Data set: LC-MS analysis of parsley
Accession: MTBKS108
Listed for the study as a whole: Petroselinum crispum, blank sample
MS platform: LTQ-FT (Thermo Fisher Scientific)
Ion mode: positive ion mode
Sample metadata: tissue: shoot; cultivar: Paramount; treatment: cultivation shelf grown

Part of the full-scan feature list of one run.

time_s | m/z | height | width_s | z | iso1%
2717 | 566.1293 | 4.7e4 | 21 | - | -
2719 | 394.9031 | 3.8e4 | 30 | - | -
2720 | 113.0334 | 4.2e4 | 10 | - | -
2722 | 614.3110 | 1.0e5 | 17 | - | -
2722 | 691.0965 | 9.0e4 | 11 | - | -
2722 | 552.8820 | 8.8e4 | 9 | - | -
2722 | 789.8154 | 5.1e4 | 38 | - | -
2722 | 1105.7281 | 4.0e4 | 13 | - | -
2722 | 394.9184 | 3.7e4 | 9 | - | -
2724 | 1411.3822 | 8.3e4 | 21 | 2 | 121
2724 | 566.1734 | 6.0e4 | 11 | - | -
2726 | 703.3946 | 5.0e4 | 8 | 2 | 54
2728 | 614.3299 | 7.9e4 | 11 | - | -
2728 | 671.2559 | 7.2e4 | 13 | 1 | 27
2728 | 502.6303 | 5.5e4 | 19 | - | -
2728 | 502.6430 | 5.3e4 | 17 | - | -
2730 | 552.8930 | 8.2e4 | 11 | - | -
2732 | 552.8672 | 8.2e4 | 11 | - | -
2732 | 502.6089 | 5.3e4 | 15 | - | -
2732 | 853.3164 | 4.7e4 | 13 | - | -
2734 | 691.0734 | 6.0e4 | 29 | - | -
2734 | 699.3813 | 4.8e4 | 28 | - | -
2736 | 614.3004 | 9.2e4 | 19 | - | -
2736 | 502.6157 | 5.4e4 | 23 | - | -
2736 | 1105.7142 | 4.8e4 | 12 | - | -
2736 | 430.1426 | 4.3e4 | 8 | - | -
2736 | 566.1298 | 4.2e4 | 19 | - | -
2736 | 1382.1224 | 4.2e4 | 19 | - | -
2737 | 552.8895 | 6.0e4 | 8 | - | -
2737 | 475.2178 | 4.6e4 | 21 | 1 | 19
2739 | 981.3254 | 8.5e4 | 15 | 1 | 50
2741 | 614.2768 | 8.2e4 | 10 | - | -
2741 | 552.8530 | 7.3e4 | 11 | - | -
2741 | 691.0581 | 6.7e4 | 9 | - | -
2741 | 434.2023 | 3.9e4 | 15 | - | -
2745 | 552.8730 | 8.2e4 | 21 | - | -
2745 | 611.2342 | 8.1e4 | 17 | 1 | 29
2745 | 1163.3481 | 4.0e4 | 11 | - | -
2747 | 857.2731 | 5.3e4 | 13 | 1 | 39
2747 | 411.1289 | 4.3e4 | 13 | - | -
2747 | 903.2214 | 4.2e4 | 15 | - | -
2749 | 783.1987 | 4.9e4 | 19 | - | -
2749 | 853.2418 | 3.8e4 | 13 | 1 | 37
2751 | 771.4024 | 6.0e4 | 40 | - | -
2753 | 657.2607 | 1.2e5 | 19 | 1 | 30
2754 | 614.3200 | 6.6e4 | 11 | - | -
2754 | 552.8896 | 5.9e4 | 15 | - | -
2754 | 691.1073 | 5.5e4 | 9 | - | -
2754 | 502.6280 | 3.9e4 | 9 | - | -
2754 | 674.2876 | 3.7e4 | 18 | 1 | 33
2756 | 883.2517 | 8.4e4 | 13 | 1 | 40
2756 | 693.2775 | 8.3e4 | 20 | 1 | 37
2758 | 488.1766 | 5.0e4 | 15 | 1 | 29
2758 | 307.1021 | 4.3e4 | 13 | - | -
2760 | 614.2977 | 5.9e4 | 19 | - | -
2760 | 691.0806 | 5.1e4 | 19 | - | -
2760 | 434.1959 | 5.0e4 | 15 | 1 | 22
2760 | 614.3087 | 4.9e4 | 15 | - | -
2762 | 301.0706 | 1.0e5 | 11 | - | -
2762 | 691.0949 | 4.4e4 | 15 | - | -
2763 | 307.1025 | 6.0e4 | 21 | - | -
2763 | 513.2544 | 3.9e4 | 15 | - | -
2765 | 346.1286 | 5.9e4 | 13 | 1 | 23
2765 | 1097.3368 | 5.0e4 | 11 | 1 | 35
2765 | 1065.3105 | 4.7e4 | 15 | 1 | 58
2767 | 552.8573 | 3.7e4 | 21 | - | -
2769 | 699.3806 | 5.7e4 | 21 | 1 | 35
2773 | 903.2206 | 5.3e4 | 14 | 1 | 39
2779 | 845.4400 | 9.5e4 | 17 | 1 | 38
2779 | 697.1618 | 7.0e4 | 13 | 1 | 39
2781 | 502.6177 | 3.9e4 | 9 | - | -
2785 | 614.2732 | 4.9e4 | 9 | - | -
2785 | 552.8481 | 4.2e4 | 9 | - | -
2785 | 691.0540 | 3.8e4 | 11 | - | -
2787 | 614.2839 | 7.7e4 | 9 | - | -
2787 | 552.8602 | 6.9e4 | 17 | - | -
2787 | 691.0682 | 6.6e4 | 17 | - | -
2787 | 789.7857 | 3.8e4 | 8 | - | -
2790 | 614.2883 | 6.6e4 | 32 | - | -
2792 | 614.3089 | 7.9e4 | 20 | - | -
2794 | 552.8797 | 7.1e4 | 22 | - | -
2794 | 691.0953 | 6.8e4 | 18 | - | -
2794 | 789.8232 | 3.8e4 | 14 | - | -
2799 | 552.8706 | 5.9e4 | 14 | - | -
2799 | 502.6114 | 3.9e4 | 14 | - | -
2801 | 438.2336 | 1.2e5 | 16 | 1 | 22
2801 | 691.0818 | 5.5e4 | 19 | - | -
2801 | 769.3867 | 4.6e4 | 16 | 1 | 41
2801 | 523.3479 | 4.1e4 | 20 | 1 | 35
2803 | 566.1589 | 8.6e4 | 55 | - | -
2803 | 614.2696 | 4.8e4 | 5 | - | -
2804 | 552.8656 | 5.6e4 | 7 | - | -
2804 | 729.2760 | 3.8e4 | 20 | 1 | 38
2806 | 635.2719 | 4.3e4 | 31 | 1 | 45
2806 | 857.4032 | 3.9e4 | 18 | 1 | 44
2808 | 1245.3164 | 7.7e4 | 18 | 1 | 65
2808 | 552.8877 | 4.0e4 | 10 | - | -
2810 | 616.2693 | 1.1e5 | 11 | 1 | 40
2810 | 502.6160 | 3.8e4 | 20 | - | -
2811 | 271.0600 | 5.2e4 | 13 | 1 | 15
